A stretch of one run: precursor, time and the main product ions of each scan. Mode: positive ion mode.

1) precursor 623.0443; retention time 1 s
331.956[8];393.971[14];413.976[11];415.972[10];455.987[19];475.993[17];477.991[35];478.987[5];540.006[100];541.011[12];558.018[32]

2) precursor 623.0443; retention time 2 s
289.942[5];290.929[5];291.937[5];331.954[10];351.959[8];393.969[18];395.970[4];413.977[14];415.974[13];455.987[15];457.982[9];475.992[17];477.990[39];540.006[100];541.008[11];558.016[34];602.019[5]

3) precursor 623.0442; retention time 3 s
289.943[6];331.953[7];351.961[6];353.956[7];393.971[20];413.977[12];415.975[14];455.988[18];457.983[5];475.993[22];477.991[38];540.006[100];541.007[11];558.018[35];559.019[5]

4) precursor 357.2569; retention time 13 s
70.065[67];72.081[8];84.081[100];85.084[9];96.081[15];97.078[4];101.107[4];110.097[5];112.112[4];113.071[12];124.076[65];125.077[6];128.071[3];129.101[6];130.086[6];142.086[48];151.125[4];152.069[14];155.118[3];156.101[4];165.065[4];168.090[28];169.096[6];170.081[8];173.128[15];179.118[25];181.135[5];196.145[5];207.113[18];224.140[10];225.124[7];229.156[52];230.159[6];242.151[28];270.182[13];298.174[7]

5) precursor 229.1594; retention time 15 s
58.066[3];70.065[74];71.068[3];84.081[2];96.081[36];97.087[5];98.060[3];100.077[2];114.056[14];114.092[11];116.070[6];124.076[5];126.090[2];142.086[100];143.089[6]

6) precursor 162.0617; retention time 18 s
70.066[11];73.028[6];74.006[100];74.023[15];99.025[5];116.054[10];120.010[25]

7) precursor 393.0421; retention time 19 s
84.044[2];110.975[9];128.986[2];138.971[13];146.998[3];156.981[100];157.985[5];174.991[91];175.996[5];193.002[57];194.007[3];211.013[6];256.996[2];275.007[19];293.017[8]

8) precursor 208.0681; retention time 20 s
73.011[20];74.007[7];91.021[19];99.027[8];119.016[100];120.017[4];121.011[5]

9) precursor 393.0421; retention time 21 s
110.975[10];128.986[6];138.970[14];156.981[100];157.984[5];174.991[94];175.996[4];193.002[59];194.006[3];211.012[9];256.996[3];275.008[16];293.019[6]

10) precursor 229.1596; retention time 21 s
70.065[91];96.080[33];97.088[5];98.061[8];114.055[13];114.091[13];116.071[4];124.076[5];142.086[100];143.090[6];229.156[22]

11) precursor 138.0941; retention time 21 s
65.039[11];77.039[100];78.044[9];81.035[3];91.054[64];92.058[5];93.071[3];94.042[19];95.049[26];102.047[9];103.054[57];104.058[5];105.045[30];119.049[4];121.065[12]

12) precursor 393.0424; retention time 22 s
72.082[2];110.975[8];128.985[5];137.047[5];138.970[14];156.981[93];157.985[7];174.992[100];175.995[3];193.002[62];194.006[5];211.013[5];256.996[3];275.008[19];293.017[6]

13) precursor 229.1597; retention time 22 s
70.065[64];96.081[24];97.085[4];98.060[5];114.055[15];114.091[6];116.070[4];124.077[3];142.086[100];143.090[7]

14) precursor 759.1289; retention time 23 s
121.065[33];138.091[20];139.094[3];622.029[100];623.030[14];624.038[2];644.003[2]

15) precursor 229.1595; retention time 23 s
68.049[4];70.065[61];71.068[3];96.081[21];97.088[2];98.060[4];114.055[11];114.091[10];116.071[4];124.076[4];142.086[100];143.089[10]

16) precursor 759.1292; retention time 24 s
121.065[27];138.091[15];622.029[100];623.033[15];624.042[3]

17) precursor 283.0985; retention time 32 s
80.049[4];84.045[100];108.044[25];121.064[7];130.050[10];134.023[6];136.040[85];137.044[9];150.078[6];154.050[20];174.055[5];201.069[5];202.051[8];220.061[9];248.057[18]

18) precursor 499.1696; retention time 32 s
81.034[7];97.028[11];114.054[6];119.016[28];130.050[18];142.050[16];162.057[11];164.071[7];176.071[11];191.037[40];192.066[21];194.081[12];208.061[100];209.065[7];210.078[10];220.061[11];226.071[5];228.085[8];238.070[24];256.081[21];274.076[6];320.080[12];383.128[7];415.117[48];416.118[6];427.115[6];445.129[7];463.140[21];481.146[8]

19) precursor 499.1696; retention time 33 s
84.044[9];97.029[12];111.044[9];119.016[63];130.051[28];134.059[7];136.076[5];142.033[9];142.049[13];162.056[21];163.060[5];164.070[8];176.071[16];180.065[5];191.038[46];192.066[24];194.082[9];208.061[100];209.065[14];210.071[5];212.093[5];220.063[5];226.073[8];228.092[6];238.071[30];239.075[5];256.080[11];274.075[10];320.078[11];399.126[5];415.115[33];416.120[7];427.114[11];445.127[6];463.137[14];464.141[5]

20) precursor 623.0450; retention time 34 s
125.992[6];331.954[8];351.960[5];393.970[16];413.980[11];415.972[15];455.986[16];457.981[5];475.994[19];477.989[37];478.990[5];540.005[100];541.011[11];558.016[31]

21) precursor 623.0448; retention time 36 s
289.944[5];331.955[11];351.962[11];393.973[18];395.966[4];413.977[13];415.972[12];416.963[6];455.989[18];457.982[7];475.995[21];477.990[45];478.983[6];540.006[100];541.008[11];558.015[31]

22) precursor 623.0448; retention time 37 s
269.935[4];289.942[5];331.953[9];351.961[7];353.958[6];393.971[18];395.965[5];413.975[12];415.974[13];455.987[15];457.982[4];475.991[22];477.990[35];540.006[100];541.010[12];558.017[34];559.018[5]

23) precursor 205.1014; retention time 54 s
84.960[4];91.054[27];92.058[6];103.054[4];105.070[3];115.054[55];116.058[9];117.057[39];118.065[100];119.069[11];130.065[26];132.080[30];140.050[3];142.065[29];143.073[58];144.080[17];146.060[30];170.060[8]

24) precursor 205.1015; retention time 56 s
90.045[3];91.054[28];92.059[2];105.068[3];115.054[40];116.059[9];117.058[30];118.065[100];119.069[4];127.054[3];128.050[2];130.065[19];132.081[19];142.066[17];143.073[46];144.079[13];146.060[24];159.094[6];170.061[7]

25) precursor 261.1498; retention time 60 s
69.070[14];84.045[100];86.097[57];87.100[4];130.049[8];142.050[7];170.113[5];198.112[11]

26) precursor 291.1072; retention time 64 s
73.011[29];74.013[2];84.045[100];85.030[3];99.026[17];100.028[2];102.055[4];103.021[3];116.054[7];130.050[7];145.032[61];146.036[3];147.026[2];162.058[3];182.064[3]

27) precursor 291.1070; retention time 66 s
73.011[33];84.044[100];85.028[3];85.048[3];86.990[2];99.026[17];102.055[3];103.022[3];116.052[7];130.050[8];145.032[60];146.034[3];147.028[3];162.058[3]

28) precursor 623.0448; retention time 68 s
289.943[5];331.955[10];353.960[5];393.968[16];413.976[10];415.971[18];416.959[5];455.988[17];457.977[6];475.995[15];477.990[42];478.984[5];540.007[100];541.009[18];558.018[39];559.018[5]

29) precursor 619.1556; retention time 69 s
162.058[3];229.049[2];269.933[2];274.942[3];287.948[4];289.945[5];291.943[3];292.920[4];309.953[3];329.048[6];329.957[2];331.951[12];347.060[15];348.062[2];349.964[3];351.956[4];353.955[4];365.073[2];371.966[2];373.966[5];393.970[16];395.965[4];413.977[6];414.973[2];415.971[14];455.985[18];457.983[5];475.992[19];477.987[39];478.983[4];520.004[3];540.005[100];541.004[3];558.018[34];559.023[4];602.018[3]

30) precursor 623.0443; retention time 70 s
289.941[7];331.956[10];351.961[6];353.953[6];393.970[18];413.977[13];415.973[15];455.989[18];457.985[5];475.995[22];477.989[29];478.988[6];540.007[100];541.005[8];558.017[35]

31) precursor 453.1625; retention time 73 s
94.064[6];97.028[31];99.026[7];106.066[9];126.056[16];130.050[41];134.059[19];136.074[7];142.052[19];144.064[7];145.032[100];146.033[7];146.060[9];153.039[7];162.058[24];163.061[7];164.069[18];174.057[6];176.071[15];180.070[7];184.091[8];192.066[9];194.083[11];196.061[15];208.060[68];209.060[11];212.092[16];220.058[8];230.105[7];238.070[20];256.082[8];274.078[13];279.945[6];369.115[27];370.122[10];417.132[8]

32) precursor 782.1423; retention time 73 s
144.081[100];145.084[14];157.081[7];161.107[29];162.112[7];622.033[27];623.022[5]

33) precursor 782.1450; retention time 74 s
143.072[3];144.081[100];145.082[7];146.087[3];157.085[7];158.089[3];161.109[17];492.104[3];622.023[17]

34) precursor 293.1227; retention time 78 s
70.065[17];73.009[14];76.023[8];84.045[100];86.094[5];86.989[28];99.027[17];105.001[19];118.078[6];130.048[15];145.032[22];147.047[37];148.050[6];191.967[5];200.099[5]

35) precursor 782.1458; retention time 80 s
144.081[100];145.085[14];157.082[2];161.107[35];162.113[3];622.034[26];623.040[2]

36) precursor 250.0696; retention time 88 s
65.039[19];69.068[4];79.019[4];80.051[10];85.084[5];92.050[68];93.054[15];94.053[16];95.060[35];96.045[8];108.045[100];109.048[8];138.985[5];156.012[12];157.007[9];167.061[8];168.061[6];182.099[4];184.087[56];185.092[8];250.067[5]

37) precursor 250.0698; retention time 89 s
65.039[21];67.043[4];78.034[5];80.049[13];92.050[80];93.054[11];94.054[7];95.060[46];96.044[4];108.045[100];109.048[8];110.060[8];156.012[21];157.009[4];167.061[12];168.068[5];183.080[9];184.087[43];185.090[7]

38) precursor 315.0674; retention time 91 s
195.053[8];196.033[4];207.052[7];223.053[9];224.053[4];235.051[38];236.054[8];251.046[16];254.061[4];279.040[100];280.043[19];297.051[17];298.054[4]

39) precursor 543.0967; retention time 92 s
120.083[7];130.049[3];149.058[3];166.088[29];250.067[11];272.046[5];291.125[4];294.027[100];295.034[12];295.132[9]

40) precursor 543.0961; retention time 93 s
120.081[14];130.047[3];166.085[18];184.087[6];186.091[4];232.100[10];250.067[11];251.066[4];278.100[9];294.028[100];295.030[19];295.129[15];296.025[3];342.044[3];399.810[2];421.029[2];541.086[4]

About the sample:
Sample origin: Homo sapiens
Instrument: maXis
Preparation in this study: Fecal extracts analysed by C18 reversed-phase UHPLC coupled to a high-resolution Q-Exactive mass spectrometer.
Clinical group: ulcerative colitis
Material: feces
Data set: IBD Severity Part 2 Human Samples
Keywords: Human, IBD, Fecal, Serum
